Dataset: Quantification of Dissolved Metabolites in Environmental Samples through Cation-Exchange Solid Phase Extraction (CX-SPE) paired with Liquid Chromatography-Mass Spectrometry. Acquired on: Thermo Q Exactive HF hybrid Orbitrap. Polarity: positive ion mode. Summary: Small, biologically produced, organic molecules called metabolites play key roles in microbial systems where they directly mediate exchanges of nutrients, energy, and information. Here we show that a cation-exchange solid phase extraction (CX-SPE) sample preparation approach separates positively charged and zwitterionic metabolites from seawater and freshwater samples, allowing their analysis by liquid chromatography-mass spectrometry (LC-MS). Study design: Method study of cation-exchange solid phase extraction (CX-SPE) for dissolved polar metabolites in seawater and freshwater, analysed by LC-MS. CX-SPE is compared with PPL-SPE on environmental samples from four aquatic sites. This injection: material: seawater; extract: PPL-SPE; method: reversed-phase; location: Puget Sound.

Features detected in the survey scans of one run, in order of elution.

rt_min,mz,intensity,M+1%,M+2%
0.72,497.095,8.9e4,-,-
0.72,158.938,8.8e4,-,-
0.72,214.928,8.0e4,-,-
0.73,122.072,4.2e5,-,-
0.73,115.076,3.5e5,-,-
0.73,216.095,2.8e5,-,-
0.73,148.061,2.5e5,-,-
0.73,379.122,2.3e5,-,-
0.73,425.128,1.9e5,-,-
0.73,375.038,1.8e5,-,-
0.73,284.936,1.3e5,-,-
0.73,230.913,1.2e5,-,-
0.73,256.941,1.1e5,-,-
0.73,397.133,1.0e5,-,-
0.73,210.964,9.7e4,-,-
0.73,96.003,8.1e4,-,-
0.73,247.079,7.2e4,-,-
0.73,225.030,3.4e5,-,-
0.73,97.029,3.3e5,-,-
0.73,129.091,3.1e5,-,-
0.73,298.900,2.2e5,-,-
0.73,145.009,2.1e5,-,-
0.73,258.908,1.9e5,-,-
0.73,209.584,1.8e5,-,-
0.73,193.004,1.8e5,-,-
0.73,139.112,1.6e5,-,-
0.73,127.112,1.3e5,-,-
0.73,147.974,1.2e5,-,-
0.73,113.097,1.1e5,-,-
0.73,270.905,1.0e5,-,-
0.73,337.153,9.6e4,-,-
0.73,99.092,8.8e4,-,-
0.73,111.056,8.1e4,-,-
0.73,251.934,7.8e4,-,-
0.73,243.989,7.8e4,-,-
0.73,152.996,7.0e4,-,-
0.73,209.154,6.9e4,-,-
0.74,136.022,4.9e5,-,-
0.74,114.092,4.9e5,-,-
0.74,143.107,2.4e5,-,-
0.74,94.006,1.9e5,-,-
0.74,217.572,1.8e5,-,-
0.74,199.975,1.5e5,-,-
0.74,189.001,1.4e5,-,-
0.74,136.040,1.3e5,-,-
0.74,119.961,1.3e5,-,-
0.74,130.602,1.2e5,-,-
0.74,192.123,1.0e5,-,-
0.74,121.065,9.0e4,-,-
0.74,230.085,7.8e4,-,-
0.74,181.139,7.5e4,-,-
0.74,100.040,7.5e4,-,-
0.74,272.998,6.5e4,-,-
0.74,231.947,6.3e4,-,-
0.74,142.977,4.2e5,-,-
0.74,98.985,4.0e5,-,-
0.74,101.060,3.8e5,-,-
0.74,174.993,3.7e5,-,-
0.74,216.096,3.4e5,-,-
0.74,159.031,2.8e5,-,-
0.74,202.014,2.2e5,-,-
0.74,148.039,2.2e5,-,-
0.74,170.027,2.2e5,-,-
0.74,249.937,2.1e5,-,-
0.74,165.985,2.0e5,-,-
0.74,186.035,1.9e5,-,-
0.74,134.118,1.8e5,-,-
0.74,115.964,1.7e5,-,-
0.74,142.004,1.7e5,-,-
0.74,216.020,1.7e5,-,-
0.74,235.957,1.7e5,-,-
0.74,217.068,1.7e5,-,-
0.74,222.543,1.6e5,-,-
0.74,239.951,1.4e5,-,-
0.74,206.139,1.3e5,-,-
0.74,176.128,1.3e5,-,-
0.74,202.997,1.2e5,-,-
0.74,110.522,1.2e5,-,-
0.74,137.971,1.1e5,-,-
0.74,152.016,1.0e5,-,-
0.74,136.062,9.6e4,-,-
0.74,371.187,9.5e4,-,-
0.74,171.006,9.2e4,-,-
0.74,98.061,8.1e4,-,-
0.74,112.007,7.4e4,-,-
0.74,119.086,7.2e4,-,-
0.74,123.080,6.1e4,-,-
0.75,157.123,1.6e5,-,-
0.75,130.086,1.6e5,-,-
0.75,130.065,1.6e5,-,-
0.75,116.977,1.5e5,-,-
0.75,173.916,9.2e4,-,-
0.75,116.082,7.9e4,-,-
0.75,163.076,7.5e4,-,-
0.75,273.127,7.2e4,-,-
0.75,155.993,6.8e4,-,-
0.75,229.073,6.6e4,-,-
0.75,125.003,4.2e5,-,-
0.75,209.965,2.7e5,-,-
0.75,215.087,2.3e5,-,-
